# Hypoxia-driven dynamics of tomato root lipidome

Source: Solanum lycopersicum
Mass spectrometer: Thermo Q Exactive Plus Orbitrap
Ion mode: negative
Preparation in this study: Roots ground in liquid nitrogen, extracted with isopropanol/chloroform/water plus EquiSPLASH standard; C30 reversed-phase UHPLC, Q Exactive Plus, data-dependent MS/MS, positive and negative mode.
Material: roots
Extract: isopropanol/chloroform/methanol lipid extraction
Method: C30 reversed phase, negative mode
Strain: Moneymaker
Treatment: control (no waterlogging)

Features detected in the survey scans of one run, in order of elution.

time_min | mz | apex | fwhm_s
2.86 | 112.9462 | 6.1e4 | 3
2.86 | 115.8800 | 5.9e4 | 5
2.86 | 133.9223 | 3.9e5 | 21
2.86 | 101.9400 | 3.1e5 | 16
2.86 | 101.9323 | 2.8e5 | 83
2.86 | 113.9875 | 2.5e5 | 53
2.86 | 146.9302 | 1.1e5 | 222
2.86 | 112.9804 | 6.5e4 | 10
2.87 | 117.9176 | 3.0e5 | 2
2.90 | 100.9245 | 4.3e5 | 3
2.90 | 207.0504 | 9.3e4 | 3
2.90 | 144.9782 | 7.5e4 | 9
2.90 | 468.3693 | 5.7e4 | 16
2.91 | 117.9177 | 3.3e5 | 26
2.91 | 113.0228 | 1.0e5 | 8
2.91 | 117.9238 | 9.8e4 | 54
2.91 | 115.9593 | 7.4e4 | 18
2.91 | 193.9306 | 7.3e4 | 7
2.91 | 112.9802 | 6.8e4 | 12
2.92 | 566.3463 | 1.2e5 | 30
2.94 | 226.9781 | 2.1e5 | 37
2.94 | 575.3964 | 1.0e5 | 16
2.94 | 144.9160 | 8.5e4 | 4
2.94 | 115.9150 | 7.3e4 | 15
2.95 | 444.1247 | 4.4e5 | 18
2.95 | 114.9327 | 3.1e5 | 16
2.95 | 428.1296 | 1.5e5 | 19
2.95 | 572.3841 | 9.9e4 | 20
2.95 | 144.8652 | 7.6e4 | 17
2.95 | 115.8787 | 7.2e4 | 22
2.96 | 497.2887 | 7.4e4 | 13
2.97 | 399.1267 | 7.3e4 | 17
3.00 | 112.9809 | 7.1e4 | 6
3.00 | 473.2827 | 7.0e4 | 13
3.01 | 358.1091 | 7.0e4 | 9
3.01 | 144.8669 | 6.8e4 | 5
3.01 | 112.9461 | 6.3e4 | 6
3.03 | 133.9223 | 3.8e5 | 2
3.03 | 144.9797 | 6.6e4 | 2
3.03 | 115.9605 | 6.1e4 | 2
